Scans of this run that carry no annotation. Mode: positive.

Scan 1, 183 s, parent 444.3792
[59.0634,37]
[184.0723,3]
[311.2943,100]
[315.1818,3]
[383.3369,3]
[399.2503,3]
[400.3772,94]
[427.3007,3]
[444.3800,63]

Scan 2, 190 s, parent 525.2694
[184.0728,5]
[213.0021,7]
[342.2385,2]
[367.2819,60]
[391.2122,20]
[405.2289,3]
[406.2346,3]
[431.2615,2]
[449.3812,10]
[465.2477,100]
[466.2513,6]
[466.3254,6]
[466.4058,10]
[469.2276,3]
[525.2663,33]

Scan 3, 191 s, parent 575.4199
[59.0626,6]
[184.0756,3]
[213.0043,5]
[232.9824,5]
[250.9899,3]
[269.0021,4]
[367.2816,22]
[387.3009,13]
[391.2103,19]
[405.2276,5]
[409.2289,4]
[449.3872,6]
[465.2148,3]
[465.2487,100]
[466.3302,3]
[466.4190,2]
[469.2323,5]
[483.2442,7]
[517.2527,33]
[517.3604,2]
[517.3710,2]
[525.2253,3]
[525.2664,25]
[525.2991,8]
[525.3751,12]
[525.4272,3]
[525.4743,3]
[575.4208,56]

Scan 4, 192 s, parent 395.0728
[201.0430,14]
[219.0541,7]
[253.2522,15]
[271.2650,5]
[327.2886,100]
[345.3000,32]
[362.3297,3]
[395.0726,8]

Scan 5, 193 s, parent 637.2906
[217.0171,100]
[232.9819,8]
[250.9919,8]
[269.0028,9]
[293.0022,3]
[311.0122,2]
[325.0294,7]
[411.0450,26]
[441.9900,2]
[442.9942,2]
[496.4059,3]
[503.2393,43]
[517.2543,6]
[577.2727,65]
[619.0030,5]
[637.2953,40]

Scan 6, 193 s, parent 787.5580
[184.0732,6]
[185.0769,1]
[217.0170,3]
[250.9928,3]
[269.0039,5]
[309.2096,7]
[311.0164,2]
[325.0308,3]
[327.2209,9]
[383.2457,7]
[401.2582,5]
[411.0502,3]
[442.9890,2]
[443.2677,61]
[443.3073,1]
[503.2367,27]
[517.2552,3]
[577.2740,31]
[619.0029,2]
[635.4898,4]
[637.2960,17]
[637.4213,2]
[637.5099,2]
[653.5034,6]
[727.5387,21]
[787.5523,100]

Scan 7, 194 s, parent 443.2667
[217.0175,30]
[309.2098,56]
[323.2252,11]
[327.2202,68]
[341.2349,14]
[345.2292,5]
[369.2649,1]
[383.2475,19]
[443.2671,100]

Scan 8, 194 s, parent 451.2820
[59.0626,6]
[217.0165,5]
[309.2102,34]
[323.2230,5]
[327.2202,100]
[341.2370,21]
[345.2350,8]
[353.2337,2]
[383.2462,20]
[390.9736,2]
[443.2679,88]
[443.3047,2]
[443.3447,2]
[451.2799,6]

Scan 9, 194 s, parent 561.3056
[195.0368,4]
[217.0166,100]
[309.2093,18]
[323.2219,6]
[327.2198,52]
[341.2344,11]
[345.2340,6]
[350.2341,4]
[355.2478,3]
[363.2881,3]
[367.2799,9]
[369.2846,2]
[383.2415,8]
[383.2610,2]
[383.2753,3]
[390.9828,4]
[408.9895,3]
[443.2287,3]
[443.2669,70]
[443.3369,3]
[451.2240,6]
[451.2600,3]
[451.2867,7]
[451.3434,6]
[451.3738,4]
[501.1082,4]
[501.2803,3]
[519.2866,4]
[521.2904,2]
[561.3117,26]

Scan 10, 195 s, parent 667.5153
[195.0379,1]
[217.0187,26]
[309.2086,14]
[323.2263,4]
[327.2204,23]
[341.2324,7]
[345.2300,2]
[365.2338,1]
[367.2801,3]
[369.2819,1]
[383.2464,7]
[390.9760,1]
[443.2680,10]
[443.3004,1]
[443.3361,1]
[443.4400,1]
[451.2237,1]
[451.2861,1]
[451.3747,1]
[451.4050,1]
[501.1234,1]
[501.2076,1]
[501.2834,1]
[503.0520,1]
[505.2705,1]
[519.2811,1]
[519.2989,2]
[520.1817,1]
[561.1203,1]
[561.3159,6]
[561.3885,4]
[561.4813,1]
[607.4898,2]
[607.5198,1]
[665.3970,1]
[667.5170,100]

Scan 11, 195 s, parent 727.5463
[309.2107,7]
[327.2215,15]
[329.2395,6]
[341.2365,5]
[367.2760,3]
[383.2427,2]
[441.9805,2]
[442.9955,2]
[443.2668,6]
[443.3450,2]
[461.0079,3]
[561.3110,3]
[667.5194,100]
[673.4325,4]
[673.4924,3]
[673.5351,11]
[673.5637,2]
[727.5439,11]

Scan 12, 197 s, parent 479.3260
[59.0630,47]
[195.0359,6]
[196.0370,2]
[197.0801,4]
[238.9933,3]
[279.2299,1]
[285.2361,2]
[307.0852,1]
[309.2288,1]
[314.9778,2]
[327.2304,2]
[345.2363,2]
[351.9309,2]
[358.9609,2]
[376.8506,2]
[383.2413,2]
[396.9831,2]
[405.1541,2]
[415.2081,2]
[415.3767,2]
[419.2091,2]
[419.2213,2]
[419.2667,2]
[419.3579,2]
[421.1971,1]
[421.2808,2]
[425.3533,2]
[436.9498,3]
[436.9816,1]
[437.0543,3]
[438.2585,1]
[461.3797,5]
[461.4127,3]
[462.3555,3]
[462.4222,1]
[479.3253,100]

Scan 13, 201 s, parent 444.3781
[59.0633,87]
[175.1496,3]
[184.0724,3]
[193.1606,2]
[211.1678,2]
[228.1981,11]
[228.2350,2]
[310.2149,4]
[311.2954,4]
[315.1824,3]
[325.3145,3]
[327.2154,3]
[328.2236,6]
[427.3029,3]
[444.3808,100]

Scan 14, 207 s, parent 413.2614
[232.9837,4]
[250.9929,6]
[269.0042,7]
[284.2948,100]
[293.0056,6]
[311.0144,13]
[353.0624,2]
[413.2659,27]

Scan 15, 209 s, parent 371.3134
[59.0625,3]
[116.9677,7]
[182.8392,2]
[184.8551,5]
[192.8967,2]
[195.0350,100]
[268.9493,9]
[309.2773,9]
[310.9947,10]
[329.0061,22]
[353.0445,7]
[355.0654,3]
[371.3188,3]

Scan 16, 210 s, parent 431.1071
[116.9694,3]
[195.0357,84]
[237.0828,100]
[268.9464,2]
[309.2781,3]
[310.9979,5]
[329.0073,7]
[371.0539,28]
[431.1119,6]

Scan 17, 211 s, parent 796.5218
[184.0728,8]
[195.0359,36]
[237.0830,60]
[371.0510,4]
[415.2471,3]
[431.1132,5]
[431.2429,4]
[431.3910,2]
[433.2593,2]
[613.4360,1]
[613.4995,3]
[637.4877,4]
[655.4831,2]
[655.5103,3]
[737.4211,2]
[737.4519,2]
[737.5031,2]
[778.5128,14]
[796.5148,100]

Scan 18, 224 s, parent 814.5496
[149.0226,1]
[184.0724,16]
[391.2838,1]
[655.4944,1]
[673.5008,1]
[755.4737,1]
[796.5447,20]
[811.9825,1]
[814.5579,100]

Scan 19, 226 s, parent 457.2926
[314.9861,2]
[345.1588,5]
[365.3207,5]
[383.3323,10]
[396.9879,3]
[401.2235,16]
[401.3415,100]
[457.2862,16]

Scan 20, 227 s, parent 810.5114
[184.0729,7]
[557.1616,3]
[616.1758,100]
[627.4584,7]
[751.4511,6]

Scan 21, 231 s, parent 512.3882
[155.0682,8]
[301.1451,7]
[301.2885,19]
[305.3230,9]
[317.3229,8]
[319.2812,10]
[319.2986,20]
[323.3388,13]
[333.3126,13]
[335.3339,12]
[336.3255,64]
[341.3571,9]
[363.3268,15]
[379.2789,7]
[379.3568,40]
[389.3084,8]
[389.3429,14]
[390.9486,8]
[393.0116,11]
[403.3572,19]
[407.3513,27]
[411.2597,7]
[417.3394,9]
[421.3665,81]
[431.3539,18]
[433.3638,11]
[435.2867,12]
[449.3324,8]
[449.3621,25]
[467.3744,41]
[477.3477,37]
[477.3806,11]
[495.2383,14]
[495.2969,7]
[495.3658,93]
[512.3939,100]

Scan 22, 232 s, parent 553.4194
[59.0629,26]
[317.3134,2]
[323.3356,6]
[335.3302,3]
[336.3253,5]
[361.3442,5]
[363.3149,2]
[363.3266,4]
[379.3588,13]
[381.3334,3]
[389.3524,3]
[391.3551,5]
[391.9720,2]
[392.9976,2]
[403.3542,3]
[407.3520,4]
[409.9812,4]
[410.9579,2]
[417.3436,3]
[421.3678,21]
[431.3453,3]
[431.3606,5]
[433.0088,3]
[433.3781,4]
[435.3085,3]
[449.3613,9]
[467.3731,13]
[477.3578,16]
[495.2122,5]
[495.3673,23]
[495.4113,3]
[512.1916,2]
[512.2331,2]
[512.3394,5]
[512.3973,30]
[553.4219,100]

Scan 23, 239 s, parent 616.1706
[324.3270,4]
[359.0281,1]
[369.3832,7]
[399.3710,1]
[401.3594,1]
[427.3574,3]
[445.2359,1]
[445.3159,2]
[445.3665,10]
[445.4522,1]
[498.1501,2]
[557.1635,15]
[616.1749,100]

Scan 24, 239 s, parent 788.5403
[184.0727,15]
[557.1618,3]
[616.1744,17]
[647.4917,1]
[650.4413,1]
[688.4521,1]
[770.5306,3]
[786.0516,1]
[788.5432,100]

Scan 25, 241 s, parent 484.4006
[59.0648,5]
[153.0880,2]
[161.1378,5]
[184.0703,4]
[189.1612,3]
[213.1705,2]
[217.0135,3]
[239.1487,3]
[270.2866,2]
[285.1836,4]
[290.2618,9]
[315.3084,3]
[333.3127,9]
[335.3303,4]
[343.2967,2]
[351.3335,3]
[356.8885,4]
[361.3070,2]
[361.3204,6]
[377.3338,5]
[379.3271,4]
[381.9415,4]
[395.3558,2]
[414.9367,2]
[423.9529,11]
[424.2841,13]
[424.3131,2]
[426.2447,8]
[439.3026,8]
[439.3370,5]
[443.3471,6]
[467.3276,3]
[467.3885,6]
[467.4084,6]
[478.3312,2]
[484.3990,100]

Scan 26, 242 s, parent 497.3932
[59.0634,81]
[184.0734,4]
[217.0160,2]
[283.1769,5]
[284.1792,6]
[333.3121,2]
[337.1150,5]
[341.2397,4]
[449.3705,4]
[466.4361,2]
[467.3108,2]
[467.3557,2]
[467.3855,3]
[467.4075,3]
[479.4085,2]
[480.4018,5]
[484.1247,2]
[484.3018,2]
[484.3441,12]
[484.3970,60]
[484.4368,6]
[497.3950,100]

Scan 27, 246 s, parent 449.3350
[59.0634,55]
[170.9082,2]
[195.0339,3]
[250.9922,8]
[255.0020,4]
[269.0022,17]
[279.1617,5]
[293.0038,3]
[301.1389,5]
[311.0127,19]
[312.2964,4]
[325.0275,4]
[329.0260,3]
[353.0428,3]
[371.0465,2]
[374.3292,3]
[391.2814,14]
[413.2630,100]
[413.3126,3]
[413.3373,3]
[413.3711,2]
[431.0169,4]
[431.3205,3]
[449.3340,34]

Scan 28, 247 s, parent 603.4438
[59.0628,4]
[195.0356,10]
[218.0217,6]
[254.9986,5]
[262.8390,9]
[269.0008,9]
[269.0099,6]
[287.0128,19]
[301.1456,6]
[311.0121,11]
[311.0506,4]
[343.0362,3]
[372.9815,4]
[374.3388,3]
[388.9673,7]
[391.2826,9]
[394.9290,4]
[413.1923,3]
[413.2651,100]
[415.3312,11]
[431.0129,11]
[431.3659,3]
[431.3885,3]
[448.9850,4]
[449.0046,8]
[449.0302,24]
[449.2013,6]
[449.2253,8]
[449.2671,9]
[449.2890,9]
[449.3354,92]
[449.3688,17]
[449.4072,16]
[449.4460,3]
[545.3958,5]
[603.4489,37]

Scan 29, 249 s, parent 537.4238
[59.0635,30]
[153.0530,5]
[165.0894,2]
[177.0906,1]
[195.0351,2]
[237.1486,2]
[251.1626,2]
[265.1796,4]
[279.1978,5]
[293.2093,3]
[307.2256,5]
[321.2404,6]
[335.2552,3]
[349.2384,2]
[391.3146,3]
[419.3497,30]
[433.0220,2]
[461.3618,17]
[479.3126,1]
[479.3723,64]
[535.7324,2]
[537.4227,100]

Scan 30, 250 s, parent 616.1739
[419.3469,2]
[461.3599,1]
[479.3726,3]
[498.1491,3]
[537.3351,1]
[537.3708,1]
[537.4236,20]
[537.4932,1]
[557.1597,15]
[614.2286,1]
[616.1746,100]

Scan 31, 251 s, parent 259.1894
[55.0566,3]
[59.0633,16]
[98.9776,16]
[111.0422,2]
[156.9596,3]
[158.0120,100]
[158.0796,3]
[175.1306,6]
[176.0229,26]
[189.1253,2]
[189.1669,3]
[194.0335,5]
[198.9459,3]
[199.0361,16]
[199.1493,8]
[200.1320,4]
[201.0505,6]
[201.1245,3]
[202.1671,2]
[203.1022,2]
[212.9789,3]
[217.0181,45]
[217.1129,3]
[217.1536,8]
[218.0013,3]
[218.0224,73]
[218.0435,8]
[218.0716,3]
[218.0825,3]
[219.0498,9]
[224.1009,3]
[235.9532,3]
[241.1809,12]
[242.1405,5]
[242.1930,3]
[242.2281,7]

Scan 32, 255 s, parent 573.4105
[59.0631,12]
[195.0356,11]
[429.0414,10]
[469.0812,3]
[471.0943,1]
[513.1340,1]
[513.2300,4]
[515.2883,1]
[573.4111,100]

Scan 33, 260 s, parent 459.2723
[217.0175,40]
[377.2724,88]
[395.2832,17]
[411.0470,14]
[417.2650,5]
[418.2990,6]
[437.3290,3]
[459.2746,100]

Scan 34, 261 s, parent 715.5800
[184.0719,3]
[377.2731,100]
[395.2862,16]
[463.2266,3]
[629.2948,2]
[655.3124,5]
[715.5895,77]

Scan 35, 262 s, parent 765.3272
[324.9071,2]
[342.9184,3]
[360.9265,2]
[377.2726,3]
[427.0117,34]
[445.0220,51]
[463.0314,1]
[571.3024,4]
[715.5906,4]
[765.3306,100]

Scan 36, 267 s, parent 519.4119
[59.0632,28]
[149.0611,1]
[177.0535,1]
[179.0661,1]
[180.9821,2]
[182.1537,11]
[195.0327,5]
[195.0623,1]
[198.9973,1]
[199.1788,5]
[217.1227,1]
[274.9778,1]
[299.0535,2]
[325.1696,1]
[330.9388,1]
[360.3134,2]
[361.3267,12]
[385.0135,1]
[399.1728,1]
[432.9752,1]
[443.3574,6]
[443.3771,1]
[459.2716,11]
[461.3663,5]
[501.3464,1]
[501.4649,3]
[502.4558,8]
[519.4124,100]

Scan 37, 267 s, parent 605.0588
[182.1533,4]
[217.0172,100]
[361.3279,3]
[411.0454,80]
[429.0445,8]
[443.3516,3]
[459.2835,3]
[519.3093,3]
[519.3436,3]
[519.4147,35]
[519.4882,10]
[587.0509,16]
[605.0628,17]

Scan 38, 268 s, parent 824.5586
[184.0725,10]
[185.0751,1]
[217.0177,6]
[341.3026,2]
[411.0464,9]
[427.0092,9]
[445.0201,15]
[487.0305,10]
[587.0480,1]
[605.0640,2]
[665.5125,23]
[683.5203,3]
[764.3450,11]
[788.5184,6]
[806.5586,42]
[824.5571,100]

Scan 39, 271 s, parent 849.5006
[303.3051,12]
[321.3147,21]
[338.3417,100]
[385.2745,8]
[675.6763,31]
[831.5549,2]
[849.5045,11]

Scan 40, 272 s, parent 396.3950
[59.0635,100]
[149.0240,4]
[303.3064,3]
[321.3161,18]
[338.3415,3]
[383.3218,7]
[383.3994,7]
[396.3945,12]

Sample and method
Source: Rattus norvegicus
Study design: Rats received bilateral rotator cuff tears of the supraspinatus muscle. Muscle lipidomes were profiled at 0, 10, 30 and 60 days after surgery to follow changes over time.
Preparation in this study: Lipid extraction from supraspinatus muscle.
Health: rotator cuff tear
Setting: left shoulder
Material: supraspinatus muscle
Time: 60 days after surgery
Title: Metabolomics Workbench ST000666 - GNPS - Rat Rotator Cuff Lipidomics
